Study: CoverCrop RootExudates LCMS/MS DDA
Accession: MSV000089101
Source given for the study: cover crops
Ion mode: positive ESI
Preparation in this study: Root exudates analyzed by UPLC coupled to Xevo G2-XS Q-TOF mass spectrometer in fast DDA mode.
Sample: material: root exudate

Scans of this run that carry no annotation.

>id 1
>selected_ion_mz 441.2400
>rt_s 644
68.060(7)  95.086(4)
99.116(5)  110.035(8)
123.040(11)  124.052(22)
161.096(6)  163.130(6)
181.123(8)  196.112(7)
200.136(5)  210.088(10)
223.101(6)  225.121(8)
259.162(5)  273.081(100)
274.093(12)  274.190(6)
284.711(4)  305.273(4)
308.183(10)  329.117(8)
354.236(5)  355.158(4)
399.194(4)  400.256(7)
401.194(14)  406.295(5)
423.334(5)  433.259(6)
END

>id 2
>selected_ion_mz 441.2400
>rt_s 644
121.065(6)  123.039(13)
123.049(28)  124.049(72)
124.057(34)  125.055(9)
137.057(8)  137.066(23)
152.071(6)  161.131(7)
162.102(8)  176.083(6)
182.060(28)  183.109(9)
184.209(7)  186.145(7)
187.081(6)  187.107(6)
189.161(6)  198.098(7)
209.073(17)  226.111(8)
272.063(6)  273.073(54)
273.087(100)  274.079(13)
282.280(8)  322.343(7)
343.200(6)  358.155(9)
359.988(11)  364.398(7)
395.326(21)  401.144(6)
401.162(8)  401.307(12)
END

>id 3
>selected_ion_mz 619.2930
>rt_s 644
429.286(46)  429.341(52)
462.673(48)  471.740(48)
499.356(100)  519.087(51)
521.313(52)  579.333(45)
END

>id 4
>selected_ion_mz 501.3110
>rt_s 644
85.105(5)  120.970(5)
142.942(7)  146.055(5)
195.091(13)  195.104(36)
199.095(6)  206.125(5)
235.138(4)  247.139(9)
261.086(7)  261.135(7)
270.130(11)  277.082(13)
295.174(6)  301.131(5)
304.266(6)  319.133(14)
319.145(5)  329.208(4)
331.233(4)  374.822(6)
379.165(100)  384.329(6)
389.211(18)  389.227(40)
391.073(7)  410.281(9)
413.396(4)  440.364(5)
458.337(8)  461.239(9)
461.288(10)  461.310(5)
483.256(11)  501.304(42)
END

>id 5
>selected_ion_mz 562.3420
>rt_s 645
73.027(58)  93.071(38)
99.992(63)  109.100(38)
147.046(38)  151.149(50)
232.100(62)  253.217(38)
258.119(60)  261.094(38)
261.147(50)  263.136(94)
271.158(90)  301.186(88)
305.172(38)  308.235(40)
311.275(71)  319.108(48)
337.119(62)  361.731(65)
389.224(54)  391.203(40)
406.779(46)  414.237(100)
414.292(52)  422.381(37)
430.782(37)  440.147(42)
457.412(37)  458.994(50)
467.765(44)  471.229(38)
480.119(52)  492.319(87)
544.304(50)  545.214(46)
END

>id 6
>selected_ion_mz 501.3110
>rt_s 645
134.098(10)  165.031(16)
195.100(100)  195.113(13)
196.102(18)  200.114(19)
206.233(9)  247.037(9)
265.175(9)  270.083(22)
271.137(11)  277.080(61)
295.174(11)  319.140(41)
320.138(16)  320.306(27)
321.079(13)  376.181(10)
379.149(41)  379.160(78)
379.174(53)  388.281(9)
389.193(18)  389.204(65)
389.221(40)  390.199(10)
390.217(10)  397.175(29)
413.356(16)  416.860(9)
419.293(11)  422.291(21)
445.018(12)  460.179(9)
483.409(16)  491.783(13)
END

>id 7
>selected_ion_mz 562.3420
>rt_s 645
85.109(52)  100.112(47)
107.970(35)  139.114(38)
140.074(52)  217.062(32)
224.127(40)  245.223(33)
248.227(40)  286.171(32)
308.335(42)  323.349(33)
327.340(32)  335.261(100)
383.348(35)  385.176(33)
395.232(38)  399.256(62)
401.143(38)  401.184(33)
403.220(55)  407.763(32)
423.346(53)  455.733(35)
456.270(62)  475.286(30)
481.193(50)  494.432(42)
501.167(35)  502.264(30)
520.309(45)  521.315(43)
532.339(43)  544.006(57)
END

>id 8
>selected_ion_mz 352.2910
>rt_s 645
67.055(9)  79.053(16)
81.070(53)  82.074(7)
93.069(18)  95.087(100)
95.093(35)  100.122(16)
107.085(19)  109.104(41)
111.119(6)  113.101(9)
119.087(17)  121.101(25)
123.116(15)  133.102(21)
135.116(10)  135.129(9)
137.129(10)  137.136(17)
141.135(13)  151.145(10)
161.132(10)  163.152(11)
165.166(9)  167.150(16)
187.153(13)  194.130(16)
207.219(9)  223.102(8)
239.198(8)  243.124(9)
251.166(9)  311.242(11)
311.260(9)  319.784(7)
END

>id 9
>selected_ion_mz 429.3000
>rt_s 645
69.048(31)  79.051(25)
81.071(38)  95.087(63)
98.983(25)  116.111(28)
121.100(23)  135.119(100)
147.117(62)  149.099(22)
151.153(53)  157.099(25)
157.110(64)  165.161(46)
169.121(23)  173.141(22)
193.102(27)  201.169(26)
211.160(27)  219.139(26)
243.139(24)  243.178(24)
247.139(23)  271.110(25)
271.238(26)  272.216(37)
279.143(54)  301.145(40)
303.184(24)  317.156(27)
325.250(23)  346.173(39)
377.928(23)  383.344(57)
388.192(55)  411.327(77)
END

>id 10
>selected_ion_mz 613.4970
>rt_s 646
115.086(100)  116.072(19)
133.081(7)  133.087(12)
141.066(9)  267.073(9)
295.279(9)  319.271(17)
337.282(51)  337.296(28)
338.295(12)  339.284(10)
347.318(10)  351.294(11)
355.292(47)  355.309(18)
356.294(8)  365.312(10)
366.325(9)  396.190(8)
459.266(9)  459.283(20)
459.300(15)  461.274(8)
487.273(92)  488.282(31)
489.249(8)  489.271(29)
491.267(8)  503.259(10)
507.259(8)  528.315(11)
572.274(29)  572.299(7)
573.298(15)  574.261(10)
END

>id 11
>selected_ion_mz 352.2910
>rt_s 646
69.067(17)  79.057(6)
81.029(10)  81.071(31)
83.089(8)  93.068(22)
95.086(100)  97.071(18)
101.081(5)  109.099(43)
111.041(6)  114.133(8)
121.104(37)  122.105(5)
123.046(6)  123.120(6)
135.123(5)  137.133(5)
138.139(9)  147.115(11)
147.124(5)  149.137(17)
155.077(9)  157.101(5)
165.088(8)  177.172(11)
195.133(9)  195.147(6)
205.204(8)  209.188(5)
233.191(5)  252.886(13)
255.125(6)  293.254(16)
307.189(6)  307.306(9)
END

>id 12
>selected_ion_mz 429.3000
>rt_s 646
81.069(16)  93.073(15)
95.087(100)  99.122(17)
107.092(18)  109.065(41)
109.107(16)  119.084(19)
123.116(23)  123.123(24)
133.102(28)  135.115(18)
137.057(17)  149.129(15)
151.159(25)  159.128(20)
169.116(18)  169.127(23)
173.099(15)  189.135(17)
197.019(21)  203.191(21)
207.212(15)  269.226(19)
271.184(28)  272.249(14)
282.223(15)  301.142(45)
317.131(29)  317.150(18)
365.336(21)  371.304(15)
389.210(22)  393.330(17)
397.763(17)  412.319(17)
END

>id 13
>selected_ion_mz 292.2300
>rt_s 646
55.056(13)  77.042(12)
93.073(9)  95.045(9)
95.050(16)  95.083(24)
123.116(18)  131.045(10)
138.095(14)  151.053(9)
152.071(9)  153.074(17)
180.143(14)  184.003(9)
192.082(12)  198.091(12)
201.052(22)  208.169(26)
215.031(40)  221.098(13)
233.042(10)  233.054(14)
234.138(15)  235.142(24)
236.055(9)  236.137(14)
238.131(13)  251.031(14)
251.048(100)  251.170(17)
262.164(21)  263.070(25)
263.171(26)  276.098(14)
277.096(25)  277.147(14)
END

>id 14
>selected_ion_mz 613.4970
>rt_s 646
115.087(30)  115.095(25)
239.065(6)  286.236(6)
301.078(8)  319.283(12)
337.272(6)  337.288(41)
338.287(16)  355.295(30)
355.322(10)  356.299(9)
364.445(6)  369.306(6)
383.321(8)  390.279(6)
415.257(8)  426.197(7)
457.249(8)  457.273(13)
459.272(31)  459.294(6)
467.257(10)  487.272(100)
488.273(50)  489.261(13)
489.281(11)  502.281(9)
505.289(7)  531.249(10)
532.134(8)  572.269(8)
572.299(17)  573.275(8)
573.301(13)  574.293(8)
END

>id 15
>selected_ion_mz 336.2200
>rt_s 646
83.054(34)  94.038(28)
95.090(26)  97.025(32)
97.061(34)  109.103(24)
111.105(24)  125.023(30)
135.088(100)  136.044(29)
137.137(84)  158.110(24)
163.073(28)  179.073(35)
188.113(28)  191.110(28)
191.151(37)  193.072(24)
203.182(24)  221.050(24)
223.134(51)  226.131(24)
229.014(28)  230.108(44)
231.195(24)  244.183(29)
263.169(40)  264.105(44)
265.191(38)  266.169(33)
277.173(35)  278.115(38)
295.174(26)  305.132(27)
305.229(34)  320.156(99)
END

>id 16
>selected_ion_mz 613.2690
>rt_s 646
115.087(11)  115.096(7)
303.086(4)  319.287(5)
337.285(21)  355.306(5)
457.263(11)  458.279(5)
459.276(24)  460.292(5)
485.261(12)  487.271(100)
487.306(4)  488.278(29)
528.320(5)  572.290(49)
573.286(12)
END

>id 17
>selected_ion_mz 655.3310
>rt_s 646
60.059(12)  111.121(13)
343.263(11)  401.263(12)
423.195(14)  457.272(18)
459.288(12)  471.276(13)
474.286(14)  487.274(20)
488.282(27)  489.275(28)
511.249(12)  515.364(46)
517.375(42)  522.375(21)
530.319(14)  541.314(30)
559.379(13)  564.378(14)
572.294(19)  573.287(62)
573.305(100)  574.279(49)
574.295(51)  583.270(14)
590.366(12)  593.453(12)
609.276(18)  609.299(25)
610.274(22)  613.349(28)
616.253(16)  638.380(21)
638.396(12)  647.056(15)
END

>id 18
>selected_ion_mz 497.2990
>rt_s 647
97.103(18)  107.082(10)
109.067(26)  119.087(11)
135.044(100)  135.119(14)
147.118(8)  147.127(12)
153.055(21)  163.146(14)
175.145(9)  189.138(10)
189.165(17)  203.185(9)
207.221(8)  231.213(8)
235.154(11)  253.166(13)
271.168(8)  275.273(14)
281.171(25)  287.275(22)
287.287(9)  295.204(22)
327.210(15)  383.329(9)
393.302(11)  395.334(27)
411.339(25)  429.333(18)
430.356(13)  439.311(14)
439.327(26)  457.263(12)
457.318(12)  457.337(32)
END

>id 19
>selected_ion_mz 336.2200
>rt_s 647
67.042(25)  79.054(25)
82.074(37)  93.067(19)
96.087(23)  121.073(19)
123.112(23)  125.016(20)
131.087(22)  135.110(19)
145.078(23)  146.110(19)
157.100(19)  169.080(31)
184.130(25)  199.112(20)
205.126(23)  205.204(28)
225.094(21)  235.131(44)
235.139(42)  237.124(23)
251.155(20)  252.182(21)
255.133(21)  255.143(25)
263.091(26)  275.106(28)
277.171(39)  291.111(25)
291.196(27)  305.222(21)
319.205(23)  320.232(25)
321.168(35)  321.257(100)
END

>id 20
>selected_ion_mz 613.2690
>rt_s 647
115.086(5)  337.294(12)
355.290(5)  459.277(23)
460.276(8)  487.272(100)
488.271(13)  488.294(7)
531.246(8)  572.286(21)
572.305(12)  573.292(22)
574.286(4)  613.268(4)
END

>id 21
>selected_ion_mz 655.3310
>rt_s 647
103.049(12)  129.063(14)
135.095(22)  305.111(11)
417.418(14)  418.237(14)
440.276(12)  445.240(21)
461.275(16)  488.276(32)
509.745(41)  510.284(19)
515.353(18)  515.374(89)
517.384(19)  518.346(11)
529.327(16)  529.397(18)
530.313(19)  532.293(19)
533.379(34)  541.299(28)
554.342(25)  556.432(13)
572.286(46)  573.293(61)
574.282(100)  574.305(26)
603.834(18)  609.276(16)
613.345(34)  613.359(14)
635.411(14)  636.792(11)
637.569(14)  638.548(12)
END

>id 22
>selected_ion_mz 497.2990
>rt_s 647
69.072(11)  85.105(14)
93.072(18)  95.082(9)
107.052(11)  109.061(11)
111.117(10)  123.113(13)
133.103(10)  135.046(100)
135.116(11)  147.116(11)
147.125(13)  153.060(30)
163.151(8)  175.147(14)
185.133(9)  216.187(9)
217.199(17)  247.248(19)
261.255(8)  267.227(10)
271.176(8)  275.278(17)
281.154(15)  287.273(25)
295.223(11)  305.295(21)
395.323(14)  395.340(17)
411.336(18)  429.336(17)
439.321(24)  457.322(36)
457.343(18)  497.306(20)
END

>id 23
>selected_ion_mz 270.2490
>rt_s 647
57.067(6)  79.057(7)
86.061(11)  88.078(20)
100.075(7)  102.092(17)
113.060(7)  129.070(6)
131.029(5)  136.116(5)
139.083(7)  145.102(5)
155.089(13)  158.157(6)
171.105(5)  172.175(7)
173.137(11)  187.056(9)
197.137(16)  200.202(100)
201.131(5)  201.201(7)
213.056(6)  226.115(6)
227.069(5)  227.139(9)
229.082(6)  240.090(9)
244.156(16)  254.188(6)
END

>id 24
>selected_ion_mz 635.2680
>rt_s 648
81.070(5)  105.069(6)
109.101(4)  131.083(5)
133.082(6)  199.054(5)
344.258(5)  352.150(5)
424.199(6)  464.014(5)
482.299(8)  485.876(4)
493.392(15)  494.395(100)
495.397(12)  540.225(4)
595.300(6)  598.447(4)
END

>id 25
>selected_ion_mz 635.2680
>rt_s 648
97.110(6)  140.069(6)
156.109(6)  210.154(8)
231.120(6)  237.154(6)
261.183(7)  297.141(6)
309.206(6)  322.250(5)
324.198(12)  331.190(10)
361.273(6)  376.257(6)
395.254(13)  399.177(12)
474.132(23)  477.311(7)
493.402(15)  494.388(100)
494.406(22)  495.392(14)
496.397(6)  498.315(8)
508.316(6)  513.290(11)
516.397(7)  553.239(6)
607.364(9)  616.396(9)
616.679(5)  617.387(5)
618.397(7)
END

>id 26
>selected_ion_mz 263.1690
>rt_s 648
79.056(10)  81.071(13)
93.078(6)  95.084(8)
105.076(10)  107.089(11)
109.066(100)  110.069(10)
115.051(4)  119.086(6)
121.098(14)  123.079(20)
133.096(8)  137.063(8)
137.100(6)  138.062(8)
147.120(5)  151.067(7)
151.076(18)  165.093(6)
194.100(11)  195.113(7)
196.115(8)  199.147(5)
201.811(5)  203.115(7)
207.110(19)  208.111(19)
221.092(5)  221.125(4)
222.128(26)  235.138(14)
248.137(8)  248.154(5)
249.150(9)  261.121(6)
END

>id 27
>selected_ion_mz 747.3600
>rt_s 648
119.093(1)  367.213(1)
385.165(6)  385.179(22)
386.103(1)  386.176(5)
518.657(1)  521.259(1)
569.846(2)  582.721(1)
592.323(1)  592.368(1)
635.372(2)  665.375(1)
665.463(1)  702.436(2)
747.369(100)
END

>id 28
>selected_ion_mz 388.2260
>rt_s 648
71.083(25)  107.091(17)
123.083(14)  136.086(21)
149.134(15)  171.104(37)
211.080(29)  232.158(15)
245.166(14)  261.109(21)
291.231(14)  313.169(21)
332.147(17)  347.084(14)
347.241(100)  348.174(21)
348.246(14)  348.278(17)
353.268(29)  360.289(16)
370.322(30)  371.294(27)
380.965(16)
END

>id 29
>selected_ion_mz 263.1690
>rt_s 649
67.054(10)  79.054(8)
81.071(7)  91.053(6)
93.072(27)  95.087(10)
107.089(7)  107.095(6)
109.067(100)  119.094(8)
123.081(13)  135.077(9)
135.085(16)  137.057(8)
145.113(8)  147.120(11)
151.073(29)  151.085(10)
157.074(7)  158.111(5)
179.108(7)  194.094(21)
194.103(8)  206.115(6)
208.110(15)  219.118(12)
221.127(5)  222.133(49)
223.019(6)  233.120(9)
233.130(6)  235.136(12)
236.142(7)  249.064(10)
249.143(7)  249.162(9)
END

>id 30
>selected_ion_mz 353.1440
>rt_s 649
82.072(9)  83.080(10)
95.089(10)  99.972(8)
107.093(9)  109.104(21)
114.052(8)  125.134(8)
151.074(14)  163.152(10)
165.168(9)  171.007(21)
189.016(100)  190.026(30)
228.100(8)  233.138(13)
235.118(9)  237.127(10)
254.876(9)  256.118(12)
257.043(8)  257.137(8)
258.091(9)  261.266(8)
270.727(9)  271.105(24)
272.087(8)  279.136(29)
279.198(9)  295.212(9)
298.184(8)  306.147(9)
313.258(17)  318.195(13)
335.197(15)  337.164(15)
END

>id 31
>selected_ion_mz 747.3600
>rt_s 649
177.125(1)  251.146(1)
348.122(2)  385.179(21)
386.186(4)  439.237(1)
470.260(1)  474.146(1)
478.322(1)  519.404(1)
650.493(1)  688.473(1)
700.664(1)  704.427(2)
730.485(1)  747.370(100)
END

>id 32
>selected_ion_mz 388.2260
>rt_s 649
105.062(25)  130.887(28)
131.084(24)  133.104(34)
135.037(25)  139.105(24)
149.130(31)  150.061(26)
165.125(25)  173.096(25)
177.087(23)  178.134(23)
192.100(23)  207.096(26)
207.142(29)  213.164(31)
221.172(24)  246.103(26)
259.102(23)  262.190(45)
287.278(26)  293.185(24)
305.896(23)  307.235(46)
315.262(25)  327.283(25)
329.212(46)  347.107(25)
347.202(76)  347.229(100)
347.250(83)  348.237(50)
348.263(46)  349.268(23)
356.253(28)
END

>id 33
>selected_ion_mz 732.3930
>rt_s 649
88.049(49)  105.068(36)
131.062(39)  133.092(44)
161.127(36)  164.138(63)
171.171(44)  275.146(34)
358.243(32)  376.322(88)
385.169(100)  392.992(41)
395.934(46)  420.193(36)
509.254(41)  515.251(39)
571.938(34)  590.390(36)
608.431(37)  612.926(36)
618.379(32)  636.442(47)
645.419(32)  651.375(46)
661.888(42)  669.427(34)
671.037(64)  673.485(32)
683.320(34)  683.386(34)
688.522(42)  691.399(68)
696.537(37)  716.244(32)
END

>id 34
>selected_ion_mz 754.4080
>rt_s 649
99.992(1)  117.083(1)
177.103(1)  250.218(1)
253.145(2)  265.153(1)
303.186(1)  305.164(1)
409.220(1)  451.072(1)
493.254(1)  507.277(1)
529.233(1)  577.794(1)
584.482(1)  586.642(1)
588.436(1)  606.396(1)
613.399(2)  633.377(1)
637.276(1)  639.294(1)
648.355(1)  660.218(1)
690.389(1)  713.326(1)
715.422(1)  719.466(1)
728.294(1)  732.876(1)
741.646(1)  745.864(1)
747.438(1)  754.416(100)
END

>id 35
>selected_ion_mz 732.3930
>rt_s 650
99.044(42)  105.078(55)
117.100(42)  125.058(40)
183.116(47)  184.067(55)
251.111(49)  265.168(64)
279.142(40)  291.216(38)
353.170(51)  355.286(51)
362.151(100)  367.274(38)
385.194(89)  388.096(84)
407.226(40)  433.197(42)
443.119(49)  453.375(64)
469.087(40)  483.152(44)
500.185(95)  509.395(38)
521.780(64)  528.113(42)
542.822(69)  553.271(44)
572.259(38)  591.542(42)
633.286(49)  643.503(67)
672.701(55)  677.998(44)
700.263(49)  720.970(53)
END

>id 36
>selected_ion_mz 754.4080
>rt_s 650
105.070(1)  117.091(1)
151.025(1)  169.054(1)
177.112(1)  254.133(1)
281.051(1)  282.058(1)
319.178(1)  325.072(1)
334.218(1)  362.271(1)
385.174(1)  389.237(1)
417.128(1)  427.263(1)
430.181(1)  449.239(1)
457.836(1)  501.128(1)
531.293(2)  535.652(1)
555.336(1)  583.127(1)
603.027(1)  606.821(2)
632.230(1)  641.513(1)
668.531(1)  670.732(1)
675.081(1)  683.880(1)
719.409(1)  720.000(1)
737.408(1)  754.416(100)
END

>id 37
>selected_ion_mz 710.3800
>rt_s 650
105.071(44)  165.054(66)
169.974(44)  221.141(79)
309.143(44)  349.197(38)
372.001(100)  375.700(52)
478.397(40)  507.269(40)
530.973(40)  612.743(47)
633.119(42)  634.094(41)
635.250(49)  678.395(99)
698.296(38)
END

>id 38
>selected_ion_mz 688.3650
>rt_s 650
91.064(100)  102.068(66)
103.081(59)  133.085(64)
211.125(64)  243.154(44)
256.144(72)  287.169(47)
361.178(52)  391.181(59)
412.735(97)  448.985(52)
450.226(55)  461.303(66)
463.250(53)  464.417(59)
471.246(44)  474.245(86)
504.161(52)  515.150(47)
587.782(53)  590.307(50)
618.359(48)  675.875(52)
679.453(81)
END

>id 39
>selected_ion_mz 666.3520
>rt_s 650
147.077(68)  281.063(77)
287.113(50)  309.214(100)
317.256(41)  385.159(50)
385.191(70)  553.292(46)
630.601(62)  650.412(54)
653.047(39)  658.011(41)
END

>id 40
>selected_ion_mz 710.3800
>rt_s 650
79.057(86)  213.023(100)
441.239(82)  449.251(84)
492.376(80)
END
